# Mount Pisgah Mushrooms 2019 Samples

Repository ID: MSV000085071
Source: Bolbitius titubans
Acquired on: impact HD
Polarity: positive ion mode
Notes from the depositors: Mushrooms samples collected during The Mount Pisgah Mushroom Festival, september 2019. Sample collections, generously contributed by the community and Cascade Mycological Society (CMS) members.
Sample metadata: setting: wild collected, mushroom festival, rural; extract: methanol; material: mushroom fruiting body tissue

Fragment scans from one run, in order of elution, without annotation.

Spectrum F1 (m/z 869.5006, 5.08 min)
+++ (50-100%): m/z 263.222 / 337.263
++ (10-50%): m/z 154.987 / 172.999 / 245.211 / 264.226 / 338.267 / 417.233
+ (0-10%): m/z 95.056 / 98.954 / 109.073 / 123.090 / 149.108 / 151.124 / 165.141 / 246.213 / 339.270 / 418.236

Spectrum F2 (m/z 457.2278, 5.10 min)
+++ (50-100%): m/z 337.263 / 457.227
++ (10-50%): m/z 120.940 / 194.983 / 338.267 / 377.257 / 395.254 / 396.257 / 439.215
+ (0-10%): m/z 81.037 / 95.056 / 109.073 / 121.075 / 176.971 / 359.245 / 378.260 / 397.257 / 455.273

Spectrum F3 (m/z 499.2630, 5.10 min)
+++ (50-100%): m/z 367.179 / 397.191 / 499.263
++ (10-50%): m/z 86.028 / 184.053 / 236.132 / 338.266 / 368.183 / 398.195 / 473.192
+ (0-10%): m/z 104.079 / 166.031 / 337.195 / 339.277 / 455.184 / 459.244 / 480.364 / 497.356

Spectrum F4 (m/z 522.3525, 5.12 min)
+++ (50-100%): m/z 184.052
++ (10-50%): m/z 104.078 / 522.352
+ (0-10%): m/z 86.065 / 105.082 / 124.973 / 185.056 / 258.095 / 339.279 / 504.341 / 505.345

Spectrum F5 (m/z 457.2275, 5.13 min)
+++ (50-100%): m/z 337.263 / 395.252 / 457.227
++ (10-50%): m/z 120.939 / 194.983 / 377.255 / 396.257 / 439.217 / 455.274
+ (0-10%): m/z 81.039 / 95.055 / 109.072 / 119.058 / 135.091 / 145.079 / 176.970 / 338.265 / 359.245

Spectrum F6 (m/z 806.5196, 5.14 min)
+++ (50-100%): m/z 806.521
++ (10-50%): m/z 184.053 / 317.197 / 339.280 / 803.533
+ (0-10%): m/z 103.010 / 154.987 / 263.221 / 277.202 / 318.202 / 337.267 / 340.283 / 457.230 / 497.322 / 511.336 / 745.477 / 804.515 / 804.548

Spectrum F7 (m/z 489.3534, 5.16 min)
+++ (50-100%): m/z 121.038 / 133.060 / 165.068 / 233.172 / 237.167 / 277.201 / 359.195
++ (10-50%): m/z 89.028 / 95.055 / 109.072 / 121.074 / 147.056 / 147.091 / 177.090 / 234.175 / 360.199 / 471.330 / 487.302

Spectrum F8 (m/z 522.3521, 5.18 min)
+++ (50-100%): m/z 184.052
++ (10-50%): m/z 104.078 / 522.352
+ (0-10%): m/z 86.065 / 105.040 / 105.081 / 124.973 / 185.055 / 258.096 / 337.264 / 339.280 / 340.285 / 461.296 / 463.312 / 464.313 / 504.340 / 505.345 / 520.339

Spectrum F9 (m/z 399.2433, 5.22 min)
+++ (50-100%): m/z 98.955 / 199.053
++ (10-50%): m/z 83.054 / 101.066 / 124.973 / 142.985 / 299.149 / 341.232
+ (0-10%): m/z 107.057 / 119.059 / 121.073 / 149.111 / 163.052 / 200.058 / 294.306 / 337.197 / 340.310 / 399.242

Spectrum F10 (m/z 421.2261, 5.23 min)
+++ (50-100%): m/z 321.132 / 421.226
++ (10-50%): m/z 131.023 / 146.957 / 203.025 / 221.037 / 322.136
+ (0-10%): m/z 95.054 / 98.954 / 109.072 / 120.939 / 141.063 / 145.076 / 154.989 / 157.075 / 161.110 / 164.969 / 185.111

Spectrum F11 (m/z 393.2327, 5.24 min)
+++ (50-100%): m/z 154.987
++ (10-50%): m/z 95.056 / 98.954 / 109.074 / 292.251
+ (0-10%): m/z 105.040 / 107.056 / 110.074 / 123.091 / 133.034 / 155.991 / 159.093 / 195.100 / 223.130 / 225.147 / 249.148 / 333.164 / 375.298

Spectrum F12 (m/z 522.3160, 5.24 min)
+++ (50-100%): m/z 86.029 / 184.053
++ (10-50%): m/z 104.079 / 339.279 / 463.313
+ (0-10%): m/z 87.032 / 97.072 / 107.057 / 124.973 / 135.091 / 185.054 / 337.263 / 340.284 / 445.304 / 464.319 / 502.327 / 519.365 / 520.336

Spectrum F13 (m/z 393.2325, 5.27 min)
+++ (50-100%): m/z 154.987 / 353.199
++ (10-50%): m/z 95.054 / 98.954 / 105.041 / 107.058 / 119.058 / 133.079 / 145.074 / 157.078 / 171.096 / 183.093 / 209.113 / 249.146 / 253.179 / 354.201 / 375.294 / 391.318

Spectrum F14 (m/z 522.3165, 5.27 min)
+++ (50-100%): m/z 184.053 / 463.313
++ (10-50%): m/z 86.028 / 104.077 / 464.317 / 520.337
+ (0-10%): m/z 86.065 / 107.055 / 124.973 / 185.057 / 257.101 / 337.261 / 339.280 / 445.303 / 461.300 / 473.188 / 502.326 / 519.361

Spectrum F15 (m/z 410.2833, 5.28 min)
+++ (50-100%): m/z 130.024 / 148.036
++ (10-50%): m/z 84.012 / 95.055 / 102.026
+ (0-10%): m/z 81.038 / 105.041 / 109.072 / 119.057 / 121.074 / 131.027 / 133.075 / 149.040 / 162.106 / 190.102 / 245.211 / 313.264 / 370.229

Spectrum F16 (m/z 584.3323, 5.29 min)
+++ (50-100%): m/z 457.227
++ (10-50%): m/z 194.984 / 337.264 / 439.215 / 458.229 / 581.379
+ (0-10%): m/z 109.073 / 120.939 / 128.080 / 133.061 / 145.077 / 147.020 / 338.266 / 359.247 / 459.234 / 521.353 / 582.359 / 584.340

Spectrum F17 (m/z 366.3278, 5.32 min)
+++ (50-100%): m/z 307.251
++ (10-50%): m/z 95.055 / 109.073 / 308.261
+ (0-10%): m/z 81.038 / 93.039 / 105.040 / 114.061 / 119.057 / 121.074 / 123.090 / 133.077 / 135.091 / 137.110 / 147.091 / 148.997 / 149.107 / 307.210

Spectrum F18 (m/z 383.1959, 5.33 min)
+++ (50-100%): m/z 383.196
++ (10-50%): m/z 327.130
+ (0-10%): m/z 81.038 / 95.056 / 107.056 / 109.073 / 121.038 / 145.076 / 151.052 / 159.094 / 207.048 / 267.108 / 268.111 / 281.121 / 323.299 / 325.199 / 327.238 / 328.130

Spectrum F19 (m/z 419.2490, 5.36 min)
+++ (50-100%): m/z 154.987
++ (10-50%): m/z 81.038 / 93.040 / 95.055 / 98.955 / 121.074 / 135.091 / 149.109
+ (0-10%): m/z 83.054 / 91.024 / 105.041 / 107.057 / 109.071 / 111.051 / 133.076 / 155.991 / 247.225 / 265.238

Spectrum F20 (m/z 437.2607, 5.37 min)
+++ (50-100%): m/z 154.987 / 339.279
++ (10-50%): m/z 95.055 / 98.954 / 109.073 / 121.074 / 135.091 / 172.999 / 265.238 / 337.263 / 340.282
+ (0-10%): m/z 81.038 / 83.054 / 97.071 / 107.056 / 149.109 / 247.226 / 379.251

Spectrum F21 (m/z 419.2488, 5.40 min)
+++ (50-100%): m/z 154.987
++ (10-50%): m/z 81.037 / 95.056 / 98.955 / 105.040 / 109.073 / 121.074 / 122.072 / 133.074 / 135.091 / 147.091 / 149.109
+ (0-10%): m/z 83.054 / 97.070 / 107.057 / 145.078 / 263.224 / 417.265

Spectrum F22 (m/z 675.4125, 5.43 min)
+++ (50-100%): m/z 184.053
++ (10-50%): m/z 389.312 / 407.324 / 435.320
+ (0-10%): m/z 133.076 / 135.090 / 159.092 / 185.057 / 239.163 / 255.194 / 293.214 / 321.247 / 408.329 / 417.306 / 436.323 / 453.332 / 575.504 / 673.417

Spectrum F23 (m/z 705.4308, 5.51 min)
+++ (50-100%): m/z 703.492
++ (10-50%): m/z 86.065 / 184.051 / 256.211 / 284.208 / 647.438 / 702.487
+ (0-10%): m/z 131.024 / 133.061 / 173.110 / 257.216 / 287.044 / 329.169 / 375.244 / 377.258 / 467.309 / 482.286 / 702.413

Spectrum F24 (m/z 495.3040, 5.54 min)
+++ (50-100%): m/z 435.280
++ (10-50%): m/z 98.955 / 109.073 / 159.092 / 201.144 / 337.263 / 417.270 / 436.285 / 437.292 / 493.327 / 495.306
+ (0-10%): m/z 93.040 / 95.055 / 147.093 / 154.989 / 189.145 / 338.267 / 375.278

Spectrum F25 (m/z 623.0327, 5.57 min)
+++ (50-100%): m/z 540.004 / 621.447 / 623.031
++ (10-50%): m/z 393.965 / 415.965 / 455.981 / 475.988 / 477.985 / 541.002 / 558.015 / 563.372 / 619.436 / 620.440
+ (0-10%): m/z 125.965 / 331.944 / 351.951 / 353.944 / 413.969

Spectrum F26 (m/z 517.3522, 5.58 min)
+++ (50-100%): m/z 515.331 / 517.350
++ (10-50%): m/z 429.255 / 430.258 / 515.260
+ (0-10%): m/z 95.054 / 104.077 / 120.055 / 133.061 / 147.094 / 163.125 / 184.051 / 431.259 / 443.269 / 457.324 / 461.297 / 475.335 / 499.333

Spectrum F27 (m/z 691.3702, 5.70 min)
+++ (50-100%): m/z 691.368
++ (10-50%): m/z 631.436 / 632.437
+ (0-10%): m/z 95.056 / 119.060 / 121.074 / 184.052 / 213.146 / 377.309 / 408.301 / 575.498 / 591.428 / 597.492 / 613.420 / 629.421 / 633.435 / 688.507 / 689.465

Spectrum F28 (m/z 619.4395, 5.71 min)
+++ (50-100%): m/z 540.004 / 619.439
++ (10-50%): m/z 393.963 / 455.982 / 475.989 / 477.985 / 558.016
+ (0-10%): m/z 289.927 / 331.943 / 353.949 / 377.320 / 413.968 / 415.966 / 457.973 / 541.005 / 563.366 / 616.382 / 617.405

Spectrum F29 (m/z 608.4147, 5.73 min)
+++ (50-100%): m/z 377.312 / 547.375
++ (10-50%): m/z 109.072 / 157.080 / 378.318 / 519.237 / 547.231 / 548.232 / 548.376 / 549.384 / 579.263 / 580.267 / 605.417 / 606.420
+ (0-10%): m/z 147.093 / 159.094 / 215.124 / 529.366

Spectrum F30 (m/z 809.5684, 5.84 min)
+++ (50-100%): m/z 184.052 / 809.567
++ (10-50%): m/z 233.051 / 235.067 / 807.565
+ (0-10%): m/z 124.974 / 147.019 / 147.094 / 159.091 / 185.056 / 207.035 / 207.980 / 236.070 / 264.255 / 575.503 / 623.494 / 805.557 / 806.569
